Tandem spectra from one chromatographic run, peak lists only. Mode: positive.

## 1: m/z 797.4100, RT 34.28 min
309.2192 | 36; 310.2802 | 23; 313.2799 | 44; 337.2574 | 35; 339.2937 | 29; 595.6005 | 181; 596.5424 | 657; 597.4296 | 999
598.4055 | 60; 693.3745 | 81; 694.4534 | 31; 734.4746 | 46

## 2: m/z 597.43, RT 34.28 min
164.9551 | 49; 171.1010 | 70; 175.1381 | 53; 181.1090 | 44; 183.2297 | 74; 184.8918 | 94; 187.0874 | 43; 191.2125 | 44
197.2048 | 44; 199.1245 | 44; 201.0439 | 132; 203.1363 | 70; 213.1631 | 113; 215.1531 | 82; 217.0975 | 40; 224.9741 | 49
243.1142 | 41; 244.1133 | 73; 245.2211 | 83; 257.0242 | 79; 265.0812 | 64; 269.2337 | 48; 270.2859 | 39; 285.1284 | 42
293.2587 | 138; 309.2667 | 608; 310.1787 | 552; 311.2610 | 213; 313.2184 | 999; 319.2440 | 102; 335.2105 | 132; 336.1901 | 159
337.2484 | 747; 338.3201 | 346; 339.2911 | 607; 367.3521 | 573

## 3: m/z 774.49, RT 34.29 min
476.3090 | 62; 484.3138 | 23; 494.4169 | 40; 498.3651 | 24; 516.2975 | 33; 571.4623 | 50; 572.5607 | 49; 573.5037 | 267
574.5644 | 76; 742.4037 | 999; 743.4623 | 475

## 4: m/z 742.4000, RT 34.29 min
249.1593 | 53; 466.2480 | 350; 467.3000 | 85; 476.3064 | 730; 477.3207 | 165; 484.2714 | 999; 485.2873 | 160; 494.3160 | 557
495.3767 | 138

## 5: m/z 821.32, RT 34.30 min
269.2436 | 25; 333.2281 | 132; 334.2399 | 30; 335.2382 | 39; 361.2128 | 72; 619.3956 | 999; 620.4153 | 388; 621.3940 | 196
757.3627 | 27; 758.4152 | 23

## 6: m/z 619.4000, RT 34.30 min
171.0903 | 44; 173.1262 | 39; 175.1391 | 23; 185.1615 | 62; 187.0761 | 46; 197.0197 | 36; 199.1157 | 31; 201.1420 | 62
203.1307 | 95; 211.1250 | 35; 213.2210 | 53; 215.2301 | 32; 223.2478 | 21; 227.2036 | 31; 239.1255 | 21; 241.1732 | 115
243.1301 | 44; 269.2705 | 158; 309.2706 | 27; 315.1874 | 22; 333.2257 | 999; 335.2396 | 164; 359.2913 | 38; 361.2292 | 402

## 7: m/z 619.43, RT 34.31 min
171.0349 | 95; 173.0276 | 62; 181.0919 | 23; 185.0830 | 75; 187.0501 | 28; 189.1007 | 53; 195.2443 | 37; 197.0209 | 35
199.1210 | 35; 201.1469 | 61; 203.0812 | 77; 211.2449 | 21; 213.1294 | 43; 221.1388 | 24; 227.1806 | 20; 241.1558 | 160
243.2272 | 30; 245.2530 | 23; 259.2501 | 30; 267.1498 | 38; 269.3140 | 169; 271.3109 | 24; 272.3333 | 30; 283.2179 | 45
315.2159 | 47; 333.3049 | 999; 334.2811 | 26; 335.2969 | 188; 336.2143 | 21; 359.2584 | 24; 361.3178 | 389; 387.3578 | 20
388.7092 | 20

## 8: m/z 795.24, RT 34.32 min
309.3072 | 69; 335.2407 | 24; 337.2757 | 45; 593.3941 | 171; 595.3436 | 999; 731.3909 | 93; 732.3903 | 146; 733.4140 | 69

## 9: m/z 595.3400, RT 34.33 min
171.2080 | 30; 173.0402 | 39; 175.1486 | 28; 179.1383 | 21; 185.0544 | 38; 187.1677 | 24; 195.0145 | 26; 197.1763 | 35
199.1504 | 57; 201.1871 | 36; 203.0794 | 37; 211.1633 | 27; 213.0981 | 35; 217.0581 | 27; 223.1722 | 31; 229.2433 | 21
235.2305 | 27; 241.1074 | 62; 249.1348 | 26; 253.1490 | 26; 269.2516 | 72; 275.1581 | 25; 277.0959 | 20; 285.3293 | 125
307.2071 | 57; 308.1787 | 61; 309.1728 | 999; 310.2783 | 25; 311.2722 | 78; 333.2126 | 44; 335.2908 | 282; 336.2487 | 53
337.3110 | 820; 361.2204 | 22; 473.2553 | 31; 503.4737 | 23

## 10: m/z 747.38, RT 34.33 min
200.9716 | 23; 545.4000 | 67; 546.4186 | 110; 547.4365 | 999; 548.4628 | 159; 714.4526 | 44; 715.5908 | 24; 716.5602 | 90

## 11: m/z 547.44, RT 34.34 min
159.0566 | 78; 161.1090 | 187; 161.9993 | 30; 168.9268 | 53; 171.1643 | 25; 172.9257 | 88; 175.1523 | 221; 177.2062 | 66
183.1506 | 42; 185.1937 | 47; 189.1705 | 103; 192.9972 | 63; 207.0173 | 26; 215.2138 | 63; 217.0751 | 539; 219.0569 | 23
221.2571 | 85; 235.1574 | 291; 239.1481 | 239; 240.2965 | 50; 247.1933 | 30; 255.1841 | 46; 261.3125 | 30; 263.0952 | 44
291.2971 | 354; 306.2240 | 40; 311.3318 | 61; 313.2166 | 999; 314.1692 | 157; 341.2820 | 56; 361.3124 | 116; 375.4493 | 21
399.4563 | 23; 491.3554 | 35; 492.3532 | 28; 529.6533 | 73

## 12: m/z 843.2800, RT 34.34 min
359.2371 | 30; 385.2449 | 94; 643.3584 | 999; 644.4683 | 26; 779.3535 | 511; 780.4423 | 397; 781.3912 | 163

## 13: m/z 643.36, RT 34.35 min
181.0597 | 23; 182.9429 | 24; 184.9702 | 55; 187.0319 | 32; 193.0897 | 22; 197.0934 | 29; 199.1281 | 37; 201.1514 | 27
209.1520 | 28; 211.1064 | 42; 225.1672 | 39; 239.1008 | 20; 241.1992 | 104; 243.2942 | 24; 259.1699 | 36; 265.2455 | 21
267.2040 | 50; 297.2770 | 24; 315.1274 | 35; 333.2120 | 34; 359.2365 | 206; 383.2499 | 28; 385.2249 | 999

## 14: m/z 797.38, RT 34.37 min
309.2232 | 82; 310.3378 | 30; 313.2368 | 39; 337.2927 | 71; 339.3481 | 33; 595.4185 | 789; 596.4227 | 629; 597.4139 | 999
693.4130 | 67; 694.5027 | 24; 734.4695 | 31

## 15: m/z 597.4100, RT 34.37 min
170.9342 | 133; 173.2128 | 63; 175.1252 | 69; 185.1042 | 72; 187.1415 | 55; 199.0354 | 71; 203.1652 | 60; 209.1415 | 55
211.0118 | 63; 213.1744 | 113; 215.1548 | 95; 241.2709 | 138; 243.2462 | 83; 244.1947 | 52; 245.3009 | 67; 263.2562 | 47
269.2441 | 97; 275.2787 | 58; 285.1609 | 48; 286.0881 | 79; 293.2355 | 172; 301.2115 | 47; 309.1829 | 590; 310.1910 | 667
311.3040 | 205; 313.2697 | 452; 317.2418 | 81; 319.2362 | 88; 320.3446 | 62; 335.0112 | 119; 336.1470 | 154; 337.2654 | 999
338.2065 | 695; 339.2545 | 840; 349.4122 | 74; 367.2151 | 505

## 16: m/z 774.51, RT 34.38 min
476.3090 | 63; 484.3666 | 21; 494.4203 | 33; 498.2747 | 26; 516.3788 | 30; 571.4518 | 69; 572.4344 | 59; 573.4641 | 304
574.5057 | 92; 742.4480 | 999; 743.4304 | 421

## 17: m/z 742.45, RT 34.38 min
236.0791 | 42; 249.1695 | 111; 373.2155 | 44; 466.2430 | 442; 467.3254 | 129; 476.2932 | 791; 477.2827 | 234; 484.2988 | 999
485.3331 | 203; 494.3284 | 733; 495.3539 | 203; 581.3628 | 25

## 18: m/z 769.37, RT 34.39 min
285.2671 | 121; 567.4364 | 48; 568.6941 | 252; 569.4201 | 999; 706.5457 | 58; 707.4818 | 275

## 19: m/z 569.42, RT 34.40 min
161.0471 | 25; 168.9068 | 28; 173.0552 | 27; 181.1676 | 20; 185.1671 | 33; 187.0319 | 25; 198.9631 | 25; 201.0492 | 49
211.2635 | 49; 213.1153 | 28; 215.0737 | 23; 227.2245 | 21; 229.2034 | 33; 243.2974 | 29; 247.3121 | 24; 263.3275 | 47
264.2266 | 33; 265.1158 | 25; 267.2721 | 36; 281.2564 | 23; 285.2461 | 999; 309.1981 | 203; 310.1918 | 40; 311.3216 | 163
317.3068 | 28; 319.1481 | 30; 320.0997 | 31; 337.2538 | 76; 339.2550 | 152

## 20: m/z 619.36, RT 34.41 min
171.1582 | 67; 172.9902 | 51; 175.0692 | 32; 177.0857 | 23; 185.1726 | 23; 187.1066 | 32; 189.1399 | 22; 197.1350 | 23
199.0967 | 27; 201.1040 | 39; 203.0607 | 52; 212.8998 | 36; 217.1538 | 21; 241.2003 | 232; 243.1669 | 58; 259.1783 | 22
267.3117 | 44; 269.1995 | 227; 279.3218 | 28; 315.3246 | 24; 333.2630 | 999; 334.2778 | 54; 335.2805 | 147; 343.2090 | 34
359.2721 | 100; 360.2621 | 34; 361.2953 | 459; 389.3729 | 32; 527.3177 | 33

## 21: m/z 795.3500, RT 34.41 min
309.1582 | 83; 335.2820 | 28; 337.2327 | 73; 593.3997 | 164; 594.9695 | 440; 595.5919 | 999; 731.3860 | 71; 732.3860 | 247
733.3846 | 92

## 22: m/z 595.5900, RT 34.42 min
169.0901 | 22; 171.0720 | 47; 173.1451 | 73; 175.1977 | 25; 181.1125 | 35; 185.1066 | 46; 187.1427 | 41; 189.1026 | 28
197.1855 | 48; 199.1562 | 23; 201.1441 | 29; 217.1156 | 24; 235.2172 | 33; 237.1664 | 24; 241.2018 | 78; 243.1436 | 77
245.1692 | 21; 259.2748 | 39; 261.1235 | 24; 262.8484 | 32; 269.3384 | 70; 285.2495 | 78; 307.2599 | 47; 309.3135 | 836
311.2702 | 61; 317.2894 | 22; 319.1443 | 60; 333.3052 | 26; 334.3826 | 38; 335.2970 | 230; 336.3318 | 61; 337.2632 | 999
363.3384 | 27; 365.2452 | 21

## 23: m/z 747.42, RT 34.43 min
200.9803 | 23; 545.4317 | 87; 546.6346 | 173; 547.4660 | 999; 548.5358 | 201; 714.4907 | 54; 715.5183 | 23; 716.4702 | 91

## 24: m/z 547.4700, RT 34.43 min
151.0865 | 37; 153.0233 | 29; 159.0742 | 28; 161.0570 | 171; 163.0234 | 76; 172.9686 | 30; 175.0714 | 149; 177.0994 | 57
179.1548 | 58; 185.1614 | 34; 189.1494 | 95; 192.8607 | 38; 217.0168 | 407; 218.2344 | 75; 221.1990 | 47; 227.2144 | 51
231.1405 | 55; 233.0524 | 62; 235.1558 | 358; 239.1696 | 330; 255.1160 | 116; 263.2790 | 39; 273.0082 | 54; 285.2358 | 62
286.1875 | 75; 291.3419 | 256; 307.1912 | 73; 311.2158 | 35; 313.2917 | 999; 314.3658 | 267; 319.2885 | 44; 361.3964 | 103
456.5433 | 35; 473.4745 | 65; 474.3102 | 34; 491.4398 | 73

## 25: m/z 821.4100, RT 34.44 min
241.2097 | 24; 269.2502 | 37; 333.1984 | 152; 334.1988 | 57; 335.3081 | 52; 361.2523 | 77; 362.3398 | 30; 453.1932 | 21
619.3649 | 999; 620.3976 | 719; 621.4442 | 333; 758.4217 | 38

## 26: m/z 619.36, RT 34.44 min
171.0631 | 36; 173.0624 | 65; 175.0905 | 37; 183.0603 | 31; 184.9995 | 64; 187.1452 | 40; 189.1862 | 28; 193.1555 | 31
196.9603 | 33; 199.2189 | 70; 201.1336 | 72; 203.1348 | 89; 211.1728 | 41; 213.1347 | 78; 215.1016 | 33; 223.1411 | 41
225.1208 | 23; 227.1520 | 21; 231.2375 | 30; 239.1325 | 23; 241.1699 | 119; 243.0718 | 61; 259.1171 | 57; 267.1531 | 25
269.2385 | 207; 275.1378 | 23; 287.1838 | 34; 333.2308 | 999; 334.3795 | 38; 335.2751 | 252; 341.1250 | 31; 359.1973 | 68
361.2230 | 507; 362.1911 | 22; 535.6157 | 23; 601.4550 | 24

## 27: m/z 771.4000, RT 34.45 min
285.2112 | 31; 313.2505 | 110; 569.4351 | 24; 570.5740 | 106; 571.4528 | 999; 708.4958 | 24

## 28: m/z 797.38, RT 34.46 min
309.2338 | 84; 310.2206 | 21; 313.2833 | 35; 337.2508 | 90; 338.3386 | 22; 339.3235 | 25; 595.3995 | 999; 596.4404 | 792
597.4657 | 986; 693.4094 | 52; 734.4370 | 41

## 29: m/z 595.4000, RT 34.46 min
160.9640 | 24; 165.0907 | 23; 171.0871 | 28; 173.1518 | 41; 175.1706 | 50; 179.0709 | 22; 181.1622 | 64; 184.9608 | 76
187.0289 | 38; 188.8399 | 34; 191.1623 | 24; 195.0727 | 31; 199.1809 | 47; 201.0184 | 46; 203.1942 | 33; 213.1296 | 51
225.1782 | 32; 227.1961 | 22; 239.2024 | 31; 241.2019 | 66; 243.1599 | 62; 255.2882 | 26; 263.1174 | 62; 269.1945 | 43
285.0777 | 144; 286.2709 | 31; 307.3118 | 45; 309.1470 | 919; 310.2758 | 154; 319.2184 | 35; 335.2553 | 201; 337.2517 | 999
338.3239 | 146; 363.3430 | 23; 499.4569 | 29; 503.6976 | 22

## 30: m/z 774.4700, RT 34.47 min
313.2563 | 23; 476.3056 | 76; 484.4103 | 33; 494.3641 | 40; 498.3571 | 26; 516.4113 | 43; 571.4282 | 103; 572.4191 | 91
573.4634 | 398; 574.4976 | 92; 742.4493 | 999; 743.4997 | 455

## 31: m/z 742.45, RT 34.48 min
236.2390 | 24; 248.9585 | 53; 373.2998 | 38; 466.2623 | 438; 467.3020 | 98; 476.2846 | 729; 477.4601 | 174; 484.2619 | 999
485.3237 | 183; 494.3202 | 694; 495.3494 | 214

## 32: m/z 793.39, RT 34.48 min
307.1436 | 42; 309.2659 | 24; 333.1621 | 31; 335.2564 | 40; 591.5030 | 51; 592.6393 | 130; 593.4566 | 590; 729.5969 | 27
730.6604 | 123; 731.3964 | 999

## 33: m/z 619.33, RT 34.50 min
171.1215 | 37; 173.1142 | 58; 175.0925 | 37; 182.9792 | 36; 185.0263 | 61; 187.0082 | 25; 197.2085 | 35; 199.1125 | 53
201.1906 | 31; 203.0539 | 86; 213.1576 | 28; 215.2449 | 44; 223.1522 | 32; 227.0267 | 26; 241.2063 | 96; 243.2723 | 32
245.1633 | 24; 259.0992 | 31; 269.1920 | 193; 301.3361 | 22; 325.2511 | 25; 331.2849 | 29; 333.1984 | 999; 334.0793 | 60
335.2626 | 196; 347.2741 | 22; 359.2793 | 63; 360.3552 | 33; 361.3204 | 440; 389.2919 | 24; 419.0989 | 21

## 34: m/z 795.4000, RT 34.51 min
309.2078 | 56; 335.2066 | 22; 337.3011 | 52; 593.2626 | 31; 594.6050 | 157; 595.4703 | 999; 596.4796 | 36; 731.3896 | 33
732.4491 | 176; 733.5078 | 71

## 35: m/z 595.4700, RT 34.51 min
171.0175 | 23; 174.9589 | 26; 183.1526 | 29; 185.2253 | 32; 187.0302 | 46; 195.0585 | 22; 199.0706 | 31; 209.2626 | 26
212.7535 | 43; 215.1685 | 24; 239.2131 | 29; 241.1520 | 42; 243.2125 | 64; 249.1299 | 23; 258.8507 | 29; 263.1740 | 22
269.1998 | 59; 285.2143 | 112; 291.2103 | 22; 307.1811 | 108; 308.2095 | 47; 309.2663 | 705; 311.2792 | 53; 313.2854 | 22
319.2886 | 21; 333.1597 | 46; 335.2947 | 265; 336.2338 | 73; 337.2167 | 999; 347.3398 | 24; 365.3033 | 25; 377.4404 | 26

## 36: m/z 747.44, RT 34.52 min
545.4639 | 78; 546.4175 | 134; 547.4028 | 999; 548.4327 | 209; 714.4211 | 54; 715.4270 | 31; 716.4395 | 84

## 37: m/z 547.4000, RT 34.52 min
149.1440 | 38; 159.1005 | 58; 161.1061 | 141; 163.1802 | 72; 164.9922 | 48; 170.9216 | 41; 173.0333 | 56; 175.0254 | 190
176.8701 | 38; 189.1384 | 73; 193.0515 | 37; 203.1374 | 32; 215.1247 | 72; 217.0947 | 478; 218.0703 | 34; 221.0373 | 72
231.2601 | 95; 235.1355 | 331; 239.1981 | 240; 240.1623 | 60; 243.1301 | 102; 244.3063 | 35; 255.2934 | 119; 257.2299 | 32
273.2886 | 77; 285.0692 | 95; 286.2322 | 136; 291.2450 | 192; 298.3463 | 71; 313.2762 | 999; 314.3571 | 216; 436.2148 | 30
455.2870 | 106; 473.4365 | 80; 490.4796 | 31; 491.4249 | 54

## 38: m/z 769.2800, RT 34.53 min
285.2261 | 98; 567.3534 | 140; 568.5358 | 163; 569.4030 | 999; 706.5211 | 53; 707.4245 | 208

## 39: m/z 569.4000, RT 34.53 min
154.9849 | 24; 161.0615 | 42; 171.0844 | 38; 175.0280 | 21; 183.1464 | 21; 185.0632 | 43; 187.0585 | 42; 201.2104 | 63
211.1882 | 44; 213.0249 | 50; 235.2054 | 27; 263.3117 | 21; 265.2222 | 49; 267.3225 | 50; 271.2981 | 24; 281.2808 | 20
285.2221 | 999; 307.2002 | 21; 309.2828 | 221; 311.1887 | 184; 319.3428 | 25; 337.3226 | 85; 338.2590 | 49; 339.2708 | 195

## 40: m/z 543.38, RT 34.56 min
157.0279 | 61; 159.0924 | 51; 161.1920 | 39; 165.0780 | 25; 168.9108 | 22; 171.1090 | 100; 173.1547 | 29; 181.0753 | 48
183.1800 | 20; 185.1187 | 103; 187.0206 | 20; 189.1382 | 32; 199.1513 | 36; 203.1560 | 34; 213.0731 | 108; 227.1392 | 64
231.2223 | 33; 239.1297 | 75; 241.1274 | 24; 269.1758 | 30; 283.2419 | 35; 285.2926 | 451; 287.1740 | 27; 311.2184 | 35
313.2859 | 999; 314.2678 | 82; 315.3917 | 23

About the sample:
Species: Ostreococcus marinus
Instrument: LTQ XL
Preparation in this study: Total lipid extracts of phytoplankton cultures analysed by LC-MS on an LTQ XL in positive ion mode.
Method: LTQ XL, positive mode
Extract: total lipid extract
Study: Eukaryotic marine phytoplankton cultures total lipid extracts positive mode
Accession: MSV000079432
